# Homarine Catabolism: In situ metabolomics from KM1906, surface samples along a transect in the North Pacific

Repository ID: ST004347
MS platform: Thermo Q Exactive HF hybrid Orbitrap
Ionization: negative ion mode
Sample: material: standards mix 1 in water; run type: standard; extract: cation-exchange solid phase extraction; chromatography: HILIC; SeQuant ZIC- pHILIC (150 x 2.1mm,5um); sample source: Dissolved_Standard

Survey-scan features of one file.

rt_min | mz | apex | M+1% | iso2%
0.07 | 212.075 | 5.0e8 | 10 | 4
0.07 | 210.059 | 5.6e7 | 9 | -
0.07 | 226.054 | 6.5e6 | 11 | -
0.07 | 182.028 | 5.4e6 | - | -
0.07 | 141.001 | 5.2e6 | - | -
0.07 | 184.007 | 2.2e6 | - | -
0.07 | 228.070 | 1.8e6 | - | -
0.07 | 148.112 | 4.8e5 | - | -
0.07 | 212.877 | 3.7e5 | - | -
0.07 | 211.277 | 3.6e5 | - | -
0.09 | 61.987 | 6.1e7 | - | -
0.09 | 283.265 | 1.7e7 | - | -
0.09 | 85.999 | 1.5e7 | - | -
0.09 | 255.233 | 1.4e7 | 16 | -
0.09 | 116.928 | 3.8e6 | - | -
0.09 | 96.959 | 2.7e6 | - | -
0.09 | 80.964 | 2.2e6 | - | -
0.09 | 112.985 | 2.2e6 | - | -
0.09 | 72.992 | 1.3e6 | - | -
0.09 | 98.024 | 6.1e5 | - | -
0.09 | 87.008 | 5.0e5 | - | -
0.09 | 101.023 | 3.8e5 | - | -
0.09 | 89.023 | 3.2e5 | - | -
0.10 | 94.992 | 1.0e6 | - | -
0.12 | 146.965 | 1.6e6 | - | -
0.12 | 162.959 | 4.8e5 | - | -
0.12 | 228.932 | 4.5e5 | - | -
0.12 | 188.939 | 4.2e5 | - | -
0.13 | 61.017 | 3.5e5 | - | -
0.16 | 83.024 | 5.2e5 | - | -
0.18 | 116.928 | 1.1e6 | - | -
0.24 | 116.928 | 1.2e6 | - | -
0.24 | 61.996 | 8.8e5 | - | -
0.24 | 61.001 | 3.0e5 | - | -
0.30 | 61.001 | 3.7e5 | - | -
0.32 | 116.928 | 1.1e6 | - | -
0.33 | 61.017 | 8.0e5 | - | -
0.33 | 211.912 | 5.3e5 | - | -
0.33 | 212.235 | 4.3e5 | - | -
0.45 | 61.987 | 2.6e6 | - | -
